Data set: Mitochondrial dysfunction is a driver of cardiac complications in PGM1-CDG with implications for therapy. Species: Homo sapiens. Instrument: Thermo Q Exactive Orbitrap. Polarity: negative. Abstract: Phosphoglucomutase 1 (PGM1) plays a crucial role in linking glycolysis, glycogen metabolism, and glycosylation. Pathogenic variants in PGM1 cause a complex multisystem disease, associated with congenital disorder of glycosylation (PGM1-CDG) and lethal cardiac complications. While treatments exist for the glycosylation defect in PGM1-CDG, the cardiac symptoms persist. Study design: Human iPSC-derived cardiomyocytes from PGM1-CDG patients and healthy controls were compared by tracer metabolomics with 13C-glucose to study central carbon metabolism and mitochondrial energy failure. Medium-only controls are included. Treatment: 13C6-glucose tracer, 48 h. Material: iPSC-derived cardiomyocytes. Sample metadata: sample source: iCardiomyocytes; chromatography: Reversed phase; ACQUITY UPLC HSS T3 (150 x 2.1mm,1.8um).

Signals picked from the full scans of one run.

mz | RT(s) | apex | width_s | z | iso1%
119.035 | 732 | 4.7e6 | 9 | - | -
145.051 | 732 | 1.6e6 | 59 | - | -
113.061 | 732 | 5.1e5 | 132 | - | -
227.041 | 732 | 7.6e5 | 117 | - | -
212.075 | 733 | 9.3e6 | 40 | - | -
171.066 | 733 | 1.2e6 | 45 | - | -
130.944 | 735 | 1.4e7 | 27 | - | -
100.934 | 735 | 7.4e6 | 9 | - | -
132.923 | 735 | 4.3e6 | 38 | - | -
346.055 | 735 | 8.2e5 | 15 | - | -
141.056 | 735 | 8.1e5 | 53 | - | -
155.002 | 740 | 7.7e6 | 6 | - | -
99.045 | 740 | 3.8e6 | 34 | 1 | 6
187.061 | 740 | 5.6e5 | 103 | - | -
100.934 | 742 | 6.8e6 | 20 | - | -
87.009 | 743 | 1.3e7 | 20 | - | -
202.072 | 743 | 6.3e5 | 35 | - | -
113.024 | 744 | 5.7e5 | 179 | - | -
228.160 | 744 | 5.0e5 | 218 | - | -
155.002 | 747 | 7.5e6 | 2 | - | -
147.066 | 748 | 2.4e6 | 61 | - | -
218.140 | 752 | 1.0e7 | 189 | - | -
155.002 | 752 | 7.8e6 | 5 | - | -
119.035 | 752 | 5.2e6 | 21 | - | -
114.092 | 752 | 3.2e6 | 62 | - | -
204.981 | 752 | 6.7e5 | 15 | - | -
178.051 | 756 | 3.5e6 | 15 | 1 | 9
189.077 | 759 | 5.9e5 | 71 | - | -
155.002 | 760 | 7.3e6 | 3 | - | -
219.143 | 760 | 1.2e6 | 198 | - | -
212.075 | 761 | 1.0e7 | 25 | - | -
181.051 | 761 | 2.5e6 | 14 | 1 | 8
188.093 | 761 | 1.3e6 | 46 | 1 | 9
141.056 | 761 | 9.9e5 | 3 | - | -
130.944 | 762 | 1.3e7 | 8 | - | -
175.098 | 762 | 6.0e5 | 74 | - | -
87.009 | 763 | 1.1e7 | 8 | - | -
212.075 | 763 | 1.0e7 | 3 | - | -
159.030 | 765 | 9.1e5 | 19 | - | -
295.139 | 766 | 8.4e5 | 16 | 1 | 14
119.035 | 768 | 5.4e6 | 12 | - | -
132.923 | 770 | 3.8e6 | 62 | - | -
130.944 | 770 | 1.2e7 | 2 | - | -
157.051 | 771 | 5.0e5 | 82 | - | -
100.934 | 774 | 6.2e6 | 70 | - | -
246.171 | 774 | 5.4e5 | 67 | - | -
130.944 | 774 | 1.3e7 | 9 | - | -
155.002 | 774 | 7.7e6 | 16 | - | -
129.056 | 774 | 2.2e6 | 99 | 1 | 8
212.075 | 775 | 1.2e7 | 16 | - | -
169.048 | 775 | 3.6e6 | 53 | - | -
144.067 | 776 | 1.2e6 | 61 | 1 | 7
94.981 | 777 | 3.1e6 | 168 | - | -
177.042 | 777 | 5.2e5 | 14 | - | -
141.056 | 778 | 1.2e6 | 30 | - | -
176.039 | 778 | 1.0e6 | 12 | - | -
122.061 | 778 | 5.9e5 | 221 | - | -
89.049 | 779 | 7.1e5 | 42 | - | -
169.017 | 780 | 1.3e6 | 201 | - | -
117.019 | 784 | 8.0e6 | 19 | - | -
155.002 | 785 | 7.2e6 | 8 | - | -
158.082 | 785 | 2.1e6 | 30 | - | -
159.066 | 785 | 6.8e5 | 118 | - | -
186.077 | 786 | 5.8e5 | 129 | - | -
119.035 | 786 | 5.2e6 | 16 | - | -
103.004 | 786 | 1.8e6 | 23 | - | -
108.996 | 786 | 1.3e6 | 122 | - | -
119.026 | 786 | 9.0e5 | 3 | - | -
117.019 | 787 | 1.2e7 | 2 | - | -
172.098 | 788 | 4.0e6 | 158 | - | -
191.083 | 788 | 5.6e5 | 19 | - | -
130.944 | 789 | 1.1e7 | 4 | - | -
242.140 | 789 | 5.9e5 | 97 | - | -
155.002 | 790 | 7.1e6 | 3 | - | -
115.040 | 790 | 3.7e6 | 163 | - | -
130.944 | 791 | 1.1e7 | 6 | - | -
112.986 | 791 | 9.4e6 | 10 | - | -
116.929 | 792 | 1.7e7 | 4 | - | -
133.014 | 792 | 5.1e6 | 17 | - | -
120.029 | 793 | 4.8e6 | 5 | - | -
112.986 | 794 | 1.1e7 | 6 | - | -
87.009 | 794 | 7.9e6 | 6 | - | -
155.002 | 794 | 7.1e6 | 42 | - | -
133.014 | 796 | 5.3e6 | 3 | - | -
127.040 | 796 | 1.1e6 | 78 | - | -
118.023 | 797 | 7.6e6 | 8 | - | -
120.029 | 797 | 5.8e6 | 10 | - | -
199.022 | 797 | 5.9e5 | 23 | 1 | 24
119.026 | 798 | 1.2e7 | 14 | - | -
130.944 | 798 | 1.1e7 | 11 | - | -
94.981 | 798 | 2.8e6 | 39 | - | -
145.087 | 798 | 2.6e6 | 19 | - | -
243.081 | 798 | 2.4e6 | 14 | 1 | 11
121.033 | 798 | 1.9e6 | 14 | - | -
73.030 | 798 | 1.6e6 | 34 | - | -
261.072 | 798 | 1.2e6 | 19 | 1 | 14
133.014 | 798 | 7.0e6 | 3 | - | -
119.035 | 798 | 5.2e6 | 6 | - | -
150.056 | 798 | 9.0e5 | 264 | - | -
116.929 | 802 | 1.6e7 | 3 | - | -
119.035 | 803 | 4.5e6 | 10 | - | -
186.974 | 804 | 6.6e5 | 163 | - | -
133.014 | 804 | 1.3e7 | 8 | - | -
147.030 | 804 | 5.8e6 | 10 | - | -
154.087 | 805 | 3.8e6 | 65 | 1 | 8
117.056 | 805 | 2.8e6 | 16 | - | -
247.057 | 805 | 1.3e6 | 17 | 1 | 14
113.022 | 805 | 1.4e6 | 147 | - | -
99.009 | 805 | 1.1e6 | 37 | - | -
130.944 | 810 | 1.0e7 | 31 | - | -
117.056 | 810 | 2.6e6 | 17 | - | -
112.986 | 811 | 1.2e7 | 4 | - | -
115.040 | 811 | 9.5e6 | 13 | - | -
115.040 | 813 | 1.0e7 | 2 | - | -
232.010 | 814 | 9.5e5 | 17 | - | -
212.911 | 814 | 8.8e5 | 20 | - | -
210.028 | 814 | 4.1e6 | 14 | 1 | 6
147.030 | 815 | 1.4e7 | 9 | - | -
112.986 | 815 | 1.2e7 | 10 | 1 | 2
141.056 | 815 | 1.3e6 | 14 | - | -
214.181 | 816 | 4.6e6 | 166 | 1 | 13
119.035 | 816 | 4.2e6 | 9 | - | -
115.004 | 816 | 2.4e6 | 6 | - | -
236.023 | 816 | 1.7e6 | 13 | 1 | 14
258.207 | 817 | 5.6e5 | 33 | - | -
274.166 | 818 | 7.4e5 | 71 | - | -
99.006 | 818 | 6.6e5 | 157 | - | -
228.197 | 818 | 5.5e5 | 31 | - | -
136.024 | 819 | 4.1e6 | 3 | - | -
115.004 | 819 | 3.6e6 | 3 | - | -
190.054 | 819 | 7.4e5 | 14 | - | -
117.010 | 820 | 8.7e5 | 3 | - | -
212.075 | 821 | 1.2e7 | 41 | - | -
541.086 | 822 | 5.3e5 | 13 | - | -
119.035 | 824 | 4.9e6 | 9 | - | -
131.035 | 825 | 5.1e6 | 17 | 1 | 6
143.071 | 825 | 1.6e6 | 94 | - | -
115.004 | 826 | 1.3e7 | 6 | - | -
115.004 | 827 | 1.4e7 | 2 | - | -
118.014 | 827 | 2.7e6 | 6 | - | -
215.017 | 827 | 1.7e6 | 15 | - | -
71.014 | 827 | 8.4e5 | 9 | - | -
138.029 | 827 | 5.0e5 | 14 | - | -
176.047 | 828 | 1.9e6 | 2 | - | -
217.024 | 828 | 6.5e5 | 10 | - | -
137.028 | 829 | 1.3e7 | 14 | - | -
178.054 | 829 | 8.5e5 | 3 | - | -
119.017 | 829 | 8.4e5 | 12 | - | -
115.004 | 830 | 1.6e7 | 5 | - | -
174.041 | 830 | 1.6e7 | 2 | - | -
117.010 | 830 | 5.4e6 | 15 | - | -
116.007 | 830 | 3.6e6 | 16 | - | -
118.014 | 830 | 2.8e6 | 9 | - | -
71.014 | 830 | 8.2e5 | 3 | - | -
234.946 | 830 | 6.5e5 | 7 | - | -
90.028 | 830 | 5.6e5 | 14 | - | -
176.047 | 830 | 7.5e6 | 2 | - | -
165.059 | 830 | 5.1e5 | 11 | - | -
177.051 | 831 | 4.3e6 | 3 | - | -
163.052 | 831 | 1.7e6 | 12 | 1 | 9
212.075 | 831 | 1.2e7 | 6 | - | -
161.046 | 831 | 4.7e6 | 14 | 1 | 9
150.040 | 831 | 9.8e5 | 12 | - | -
151.043 | 831 | 6.5e5 | 13 | - | -
127.076 | 832 | 1.4e6 | 55 | 1 | 9
119.035 | 833 | 4.6e6 | 6 | - | -
149.037 | 833 | 2.8e6 | 11 | - | -
177.051 | 833 | 1.4e7 | 2 | - | -
178.054 | 834 | 1.0e7 | 3 | 1 | 17
129.019 | 834 | 7.4e6 | 18 | 1 | 7
232.939 | 834 | 2.6e6 | 16 | 1 | 19
115.921 | 835 | 1.4e7 | 14 | - | -
174.036 | 835 | 1.3e6 | 3 | - | -
275.972 | 835 | 1.3e6 | 3 | - | -
135.019 | 836 | 1.7e6 | 10 | - | -
141.017 | 837 | 1.3e7 | 7 | - | -
174.037 | 837 | 1.8e6 | 4 | - | -
163.025 | 837 | 7.1e5 | 46 | - | -
273.966 | 837 | 6.2e6 | 3 | - | -
132.058 | 837 | 4.4e6 | 4 | - | -
246.955 | 837 | 6.7e5 | 19 | - | -
71.014 | 837 | 5.9e5 | 16 | - | -
212.075 | 838 | 1.2e7 | 4 | - | -
119.035 | 839 | 4.3e6 | 7 | - | -
174.044 | 839 | 2.5e6 | 3 | - | -
275.972 | 839 | 2.6e6 | 4 | 1 | 14
132.058 | 840 | 6.2e6 | 3 | - | -
174.037 | 841 | 3.9e6 | 7 | - | -
575.082 | 841 | 9.0e5 | 20 | - | -
578.092 | 841 | 6.5e5 | 19 | - | -
133.061 | 841 | 2.3e6 | 15 | - | -
574.078 | 841 | 6.4e5 | 18 | - | -
373.077 | 841 | 5.8e5 | 13 | - | -
179.057 | 842 | 1.7e7 | 10 | - | -
132.058 | 842 | 7.2e6 | 11 | - | -
131.054 | 842 | 5.1e6 | 15 | - | -
101.024 | 842 | 3.5e6 | 4 | - | -
256.044 | 842 | 3.0e6 | 18 | 1 | 21
156.030 | 842 | 2.5e6 | 15 | 1 | 19
112.040 | 842 | 2.2e6 | 15 | - | -
